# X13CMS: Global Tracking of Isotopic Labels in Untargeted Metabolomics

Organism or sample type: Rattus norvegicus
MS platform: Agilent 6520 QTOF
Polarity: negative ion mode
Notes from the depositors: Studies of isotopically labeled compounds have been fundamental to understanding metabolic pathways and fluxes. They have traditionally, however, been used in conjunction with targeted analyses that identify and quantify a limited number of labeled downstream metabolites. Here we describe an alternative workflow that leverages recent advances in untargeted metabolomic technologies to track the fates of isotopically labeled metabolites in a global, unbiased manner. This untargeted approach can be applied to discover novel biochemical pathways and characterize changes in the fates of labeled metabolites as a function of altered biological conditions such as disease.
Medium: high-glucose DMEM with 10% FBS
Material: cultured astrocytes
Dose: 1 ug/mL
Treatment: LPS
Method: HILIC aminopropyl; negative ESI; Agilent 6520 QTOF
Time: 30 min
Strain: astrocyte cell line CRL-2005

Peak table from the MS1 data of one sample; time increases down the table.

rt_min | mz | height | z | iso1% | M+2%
13.29 | 381.184 | 4.9e3 | - | - | -
13.29 | 194.063 | 3.0e3 | - | - | -
13.30 | 436.291 | 2.4e3 | - | - | -
13.32 | 201.122 | 1.1e4 | - | - | -
13.32 | 87.009 | 8.1e3 | - | - | -
13.34 | 202.116 | 2.7e3 | - | - | -
13.35 | 463.322 | 3.3e3 | 1 | 40 | -
13.37 | 221.010 | 4.6e3 | - | - | -
13.37 | 309.111 | 3.7e3 | - | - | -
13.37 | 168.018 | 2.3e3 | - | - | -
13.38 | 261.056 | 9.7e3 | - | - | -
13.38 | 263.054 | 3.4e3 | - | - | -
13.40 | 677.318 | 5.6e3 | 1 | 32 | -
13.40 | 435.291 | 5.6e3 | - | - | -
13.41 | 1331.654 | 2.3e3 | - | - | -
13.45 | 262.131 | 7.6e3 | - | - | -
13.45 | 523.265 | 7.4e3 | - | - | -
13.45 | 257.036 | 4.1e3 | - | - | -
13.46 | 414.177 | 5.4e3 | - | - | -
13.46 | 1069.519 | 4.3e3 | - | - | -
13.46 | 568.233 | 2.7e3 | - | - | -
13.46 | 117.018 | 2.6e3 | - | - | -
13.48 | 829.365 | 6.7e3 | 1 | 39 | -
13.48 | 916.470 | 3.4e3 | 1 | 38 | -
13.48 | 808.386 | 3.0e3 | - | - | -
13.48 | 1091.501 | 2.4e3 | 1 | 58 | -
13.49 | 785.402 | 1.1e4 | 1 | 35 | -
13.49 | 132.065 | 6.9e3 | - | - | -
13.49 | 343.130 | 3.4e3 | - | - | -
13.49 | 524.266 | 2.2e3 | - | - | -
13.51 | 546.249 | 4.3e3 | - | - | -
13.51 | 655.335 | 3.9e3 | - | - | -
13.51 | 263.059 | 3.3e3 | - | - | -
13.51 | 438.178 | 2.6e3 | - | - | -
13.52 | 1178.606 | 2.9e3 | - | - | -
13.54 | 938.451 | 3.5e3 | 1 | 43 | -
13.54 | 960.433 | 3.3e3 | - | - | -
13.55 | 807.383 | 7.2e3 | - | - | -
13.55 | 312.129 | 6.3e3 | - | - | -
13.55 | 125.022 | 4.4e3 | - | - | -
13.55 | 304.026 | 2.9e3 | - | - | -
13.57 | 851.346 | 4.1e3 | 1 | 44 | -
13.57 | 422.232 | 3.0e3 | 1 | 36 | -
13.59 | 401.127 | 6.0e3 | - | - | -
13.59 | 514.203 | 4.1e3 | - | - | -
13.59 | 136.990 | 2.4e3 | - | - | -
13.62 | 699.299 | 3.6e3 | - | - | -
13.62 | 118.050 | 3.6e3 | - | - | -
13.63 | 485.157 | 3.2e3 | - | - | -
13.65 | 567.229 | 8.6e3 | - | - | -
13.65 | 720.279 | 4.5e3 | - | - | -
13.65 | 345.117 | 2.9e3 | - | - | -
13.65 | 982.415 | 2.6e3 | - | - | -
13.68 | 625.224 | 4.9e3 | - | - | -
13.68 | 666.250 | 3.8e3 | 1 | 35 | -
13.70 | 124.991 | 7.0e3 | - | - | -
13.70 | 281.087 | 4.0e3 | - | - | -
13.71 | 442.155 | 3.7e3 | 1 | 39 | -
13.71 | 452.137 | 2.9e3 | - | - | -
13.73 | 589.211 | 7.9e3 | - | - | -
13.74 | 190.051 | 4.0e3 | - | - | -
13.74 | 742.261 | 3.1e3 | - | - | -
13.76 | 316.144 | 4.5e3 | - | - | -
13.77 | 112.050 | 4.1e3 | - | - | -
13.80 | 226.054 | 3.6e3 | - | - | -
13.80 | 213.067 | 2.2e3 | - | - | -
13.84 | 198.070 | 2.5e3 | - | - | -
13.85 | 382.134 | 3.5e3 | - | - | -
13.85 | 244.984 | 2.9e3 | - | - | -
13.85 | 590.213 | 2.3e3 | - | - | -
13.85 | 509.180 | 2.3e3 | - | - | -
13.87 | 343.118 | 2.4e3 | - | - | -
13.87 | 611.193 | 2.3e3 | 1 | 36 | -
13.88 | 305.093 | 8.4e3 | 1 | 18 | -
13.88 | 156.998 | 5.2e3 | - | - | -
13.90 | 105.037 | 5.8e3 | - | - | -
13.91 | 201.036 | 8.5e3 | - | - | -
13.91 | 214.046 | 4.2e3 | - | - | -
13.93 | 354.090 | 4.0e3 | - | - | -
13.95 | 103.041 | 3.6e3 | - | - | -
13.95 | 327.076 | 3.5e3 | - | - | -
13.96 | 458.145 | 5.2e3 | - | - | -
13.96 | 144.991 | 3.6e3 | - | - | -
13.96 | 257.040 | 3.1e3 | - | - | -
13.96 | 272.085 | 2.4e3 | - | - | -
13.98 | 514.273 | 5.1e3 | 1 | 33 | -
13.98 | 154.946 | 2.4e3 | - | - | -
13.99 | 358.113 | 5.7e3 | - | - | -
13.99 | 263.049 | 4.8e3 | - | - | -
13.99 | 260.984 | 4.2e3 | - | - | -
13.99 | 224.063 | 3.0e3 | - | - | -
13.99 | 632.352 | 2.2e3 | 1 | 45 | -
14.01 | 514.277 | 4.9e3 | 1 | 35 | -
14.01 | 194.987 | 4.1e3 | - | - | -
14.01 | 348.145 | 3.6e3 | - | - | -
14.02 | 245.023 | 2.5e3 | - | - | -
14.02 | 233.044 | 2.5e3 | - | - | -
14.02 | 343.128 | 2.3e3 | - | - | -
14.04 | 258.013 | 2.7e3 | - | - | -
14.04 | 269.245 | 2.6e3 | - | - | -
